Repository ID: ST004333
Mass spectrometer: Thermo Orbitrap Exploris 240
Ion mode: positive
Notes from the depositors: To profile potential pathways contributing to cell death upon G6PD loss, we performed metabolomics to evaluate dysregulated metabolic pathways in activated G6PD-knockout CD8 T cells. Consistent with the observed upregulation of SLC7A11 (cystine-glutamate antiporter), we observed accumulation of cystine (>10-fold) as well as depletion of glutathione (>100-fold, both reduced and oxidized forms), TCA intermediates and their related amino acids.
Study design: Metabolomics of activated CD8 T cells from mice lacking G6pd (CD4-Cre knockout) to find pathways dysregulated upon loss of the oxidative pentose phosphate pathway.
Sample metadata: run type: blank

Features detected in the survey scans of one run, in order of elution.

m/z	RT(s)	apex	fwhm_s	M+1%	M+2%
173.079	1051	9.3e3	87	-	-
422.905	1051	9.1e3	87	-	-
266.944	1051	8.1e3	43	-	-
614.484	1051	7.6e3	65	-	-
264.889	1051	7.2e3	36	-	-
480.817	1051	7.2e3	60	-	-
202.216	1051	7.1e3	105	-	-
438.379	1051	6.4e3	61	-	-
358.960	1051	6.2e3	115	-	-
362.866	1051	5.4e3	21	-	-
402.905	1051	5.4e3	32	-	-
540.809	1051	4.8e3	36	-	-
450.341	1051	4.8e3	19	-	-
346.910	1051	4.5e3	26	-	-
263.038	1051	4.5e3	27	-	-
209.138	1051	4.3e3	9	-	-
125.096	1051	4.0e3	15	-	-
157.017	1051	3.8e3	9	-	-
240.925	1053	5.3e4	84	-	-
404.865	1053	3.2e4	132	-	-
384.895	1053	1.2e4	113	-	-
320.885	1053	8.7e3	98	-	-
344.855	1053	6.4e3	36	-	-
226.904	1053	6.0e3	21	-	-
344.921	1053	5.7e3	39	-	-
462.807	1053	5.7e3	63	-	-
300.216	1053	4.6e3	59	-	-
464.861	1053	4.5e3	68	-	-
502.374	1053	4.4e3	12	-	-
538.821	1053	4.0e3	10	-	-
240.138	1053	4.0e3	12	-	-
360.858	1054	2.4e4	138	-	-
440.825	1054	1.8e4	125	-	-
506.813	1054	1.1e4	80	-	-
326.888	1054	9.6e3	127	-	-
482.405	1054	6.1e3	62	-	-
438.835	1054	5.3e3	124	-	-
201.112	1054	4.6e3	22	-	-
240.990	1056	6.4e4	144	-	-
482.843	1056	1.3e4	155	-	-
382.866	1056	1.3e4	54	-	-
420.850	1056	8.3e3	70	-	-
482.872	1056	6.8e3	106	-	-
144.927	1056	5.1e3	22	-	-
364.920	1056	5.0e3	22	-	-
284.185	1056	4.8e3	49	-	-
380.858	1058	3.5e4	110	-	-
278.881	1058	6.8e3	65	-	-
560.820	1058	4.7e3	137	-	-
296.920	1058	4.3e3	21	-	-
338.902	1060	1.0e4	89	-	-
180.904	1060	8.1e3	85	-	-
504.853	1060	5.6e3	49	-	-
324.184	1060	4.9e3	34	-	-
522.816	1060	4.7e3	10	-	-
402.840	1061	6.4e3	61	-	-
125.071	1063	4.1e4	10	-	-
134.072	1063	4.0e4	7	-	-
136.062	1063	2.5e4	27	-	-
256.263	1063	1.5e4	7	-	-
156.102	1063	1.0e4	36	-	-
209.128	1063	9.7e3	46	-	-
123.091	1063	7.8e3	17	-	-
131.118	1063	7.3e3	26	-	-
185.165	1063	7.3e3	146	-	-
227.684	1063	5.9e3	44	-	-
169.097	1065	3.6e4	10	-	-
180.102	1065	1.6e4	20	-	-
170.092	1065	8.8e3	36	-	-
168.102	1065	5.3e3	44	-	-
542.839	1065	4.6e3	60	-	-
316.866	1066	5.4e3	65	-	-
214.143	1066	4.5e3	15	-	-
222.980	1068	2.2e4	139	-	-
478.835	1068	1.3e4	97	-	-
542.773	1068	6.2e3	56	-	-
524.805	1068	6.0e3	97	-	-
125.107	1070	6.2e3	32	-	-
218.943	1070	6.1e3	118	-	-
358.876	1071	7.1e3	111	-	-
296.920	1071	4.7e3	67	-	-
406.854	1071	4.0e3	17	-	-
209.138	1071	3.9e3	15	-	-
520.790	1075	7.1e3	115	-	-
500.792	1075	5.4e3	105	-	-
354.898	1075	3.9e3	25	-	-
198.128	1075	3.9e3	12	-	-
402.905	1077	5.0e3	57	-	-
221.138	1077	4.8e3	38	-	-
183.078	1077	4.3e3	45	-	-
418.843	1078	6.2e3	65	-	-
353.921	1078	5.1e3	57	-	-
173.081	1078	4.4e3	24	-	-
119.130	1080	5.7e3	15	-	-
230.138	1080	4.3e3	15	-	-
175.001	1080	4.1e3	12	-	-
154.122	1080	4.1e3	20	-	-
502.907	1082	4.7e3	15	-	-
202.073	1083	9.9e3	48	-	-
152.100	1083	4.9e3	102	-	-
759.223	1083	4.0e3	17	-	-
218.033	1085	1.1e4	22	-	-
202.083	1085	8.1e3	110	-	-
384.938	1085	5.2e3	141	-	-
130.050	1085	4.7e3	20	-	-
218.024	1085	3.8e3	16	-	-
134.073	1087	8.1e3	48	-	-
196.118	1087	4.2e3	12	-	-
170.154	1087	4.2e3	17	-	-
401.880	1089	4.3e3	24	-	-
266.944	1089	3.9e3	12	-	-
284.186	1090	4.8e3	101	-	-
131.071	1092	4.9e3	19	-	-
178.035	1092	3.8e3	14	-	-
437.345	1094	5.0e3	74	-	-
150.026	1094	4.6e3	12	-	-
273.954	1094	4.4e3	24	-	-
274.201	1094	4.3e3	19	-	-
336.894	1094	4.3e3	48	-	-
240.144	1095	5.2e3	64	-	-
502.879	1095	4.7e3	17	-	-
237.979	1095	4.6e3	16	-	-
277.920	1095	4.0e3	21	-	-
147.113	1097	9.3e3	30	-	-
522.816	1097	5.3e3	92	-	-
266.105	1099	4.3e3	14	-	-
462.872	1101	4.1e3	16	-	-
230.139	1101	4.0e3	17	-	-
130.050	1102	4.1e3	10	-	-
198.128	1102	3.7e3	12	-	-
175.119	1106	3.4e4	45	-	-
265.180	1108	3.6e3	17	-	-
183.061	1109	7.7e3	142	-	-
276.180	1109	3.8e3	14	-	-
217.049	1111	1.2e4	30	-	-
201.072	1111	9.4e3	17	-	-
183.149	1111	5.4e3	12	-	-
213.159	1111	5.3e3	21	-	-
221.153	1111	5.2e3	103	-	-
272.186	1111	4.4e3	37	-	-
240.138	1111	4.1e3	43	-	-
162.149	1115	5.1e3	120	-	-
126.066	1115	5.1e3	30	-	-
199.096	1115	4.3e3	33	-	-
140.107	1115	4.2e3	19	-	-
263.038	1116	3.9e3	19	-	-
173.080	1118	4.9e3	28	-	-
179.106	1118	4.6e3	23	-	-
542.839	1118	4.0e3	14	-	-
178.035	1118	3.8e3	14	-	-
121.130	1118	3.7e3	21	-	-
196.133	1120	4.8e3	45	-	-
175.001	1120	3.9e3	26	-	-
759.223	1120	3.8e3	21	-	-
188.947	1122	4.6e3	54	-	-
502.907	1123	3.8e3	45	-	-
699.256	1125	4.9e3	125	-	-
374.943	1125	3.8e3	17	-	-
173.081	1127	4.7e3	17	-	-
392.960	1127	4.0e3	9	-	-
150.027	1128	4.2e3	28	-	-
127.112	1132	4.4e3	28	-	-
131.106	1132	4.0e3	16	-	-
396.861	1134	3.8e3	9	-	-
266.105	1135	5.0e3	61	-	-
584.791	1135	4.4e3	9	-	-
214.144	1135	4.4e3	64	-	-
284.222	1135	4.1e3	31	-	-
272.222	1135	4.1e3	38	-	-
258.975	1135	3.7e3	10	-	-
182.066	1139	4.5e3	70	-	-
131.071	1141	4.7e3	77	-	-
500.791	1141	3.4e3	14	-	-
419.316	1142	4.6e3	125	-	-
300.217	1142	4.5e3	76	-	-
236.899	1142	4.1e3	30	-	-
297.082	1142	3.9e3	18	-	-
444.923	1142	3.9e3	24	-	-
183.149	1142	3.6e3	18	-	-
149.096	1144	3.8e3	12	-	-
196.118	1146	4.5e3	56	-	-
230.139	1148	4.2e3	28	-	-
288.225	1149	3.8e3	32	-	-
144.138	1151	4.9e3	28	-	-
277.920	1151	3.9e3	56	-	-
221.138	1153	4.4e3	47	-	-
178.058	1155	4.3e3	40	-	-
131.107	1155	3.7e3	11	-	-
201.072	1156	8.1e3	23	-	-
202.057	1156	5.4e3	23	-	-
399.891	1156	3.5e3	11	-	-
272.185	1158	4.0e3	14	-	-
209.128	1160	4.2e3	26	-	-
119.131	1162	5.9e3	12	-	-
168.102	1164	4.1e3	16	-	-
180.138	1164	3.7e3	14	-	-
265.180	1164	3.7e3	16	-	-
202.073	1167	9.7e3	23	-	-
254.960	1167	3.6e3	16	-	-
178.035	1169	4.3e3	35	-	-
182.117	1169	4.1e3	9	-	-
305.252	1169	3.7e3	14	-	-
240.138	1169	3.7e3	16	-	-
401.880	1171	4.2e3	33	-	-
136.076	1172	3.9e4	7	-	-
171.113	1172	6.1e3	40	-	-
276.180	1174	4.1e3	18	-	-
461.359	1174	3.9e3	16	-	-
518.900	1174	3.9e3	11	-	-
160.097	1179	3.9e3	26	-	-
223.169	1181	3.8e3	18	-	-
237.979	1185	4.6e3	75	-	-
220.991	1186	4.0e3	28	-	-
209.128	1192	3.4e3	12	-	-
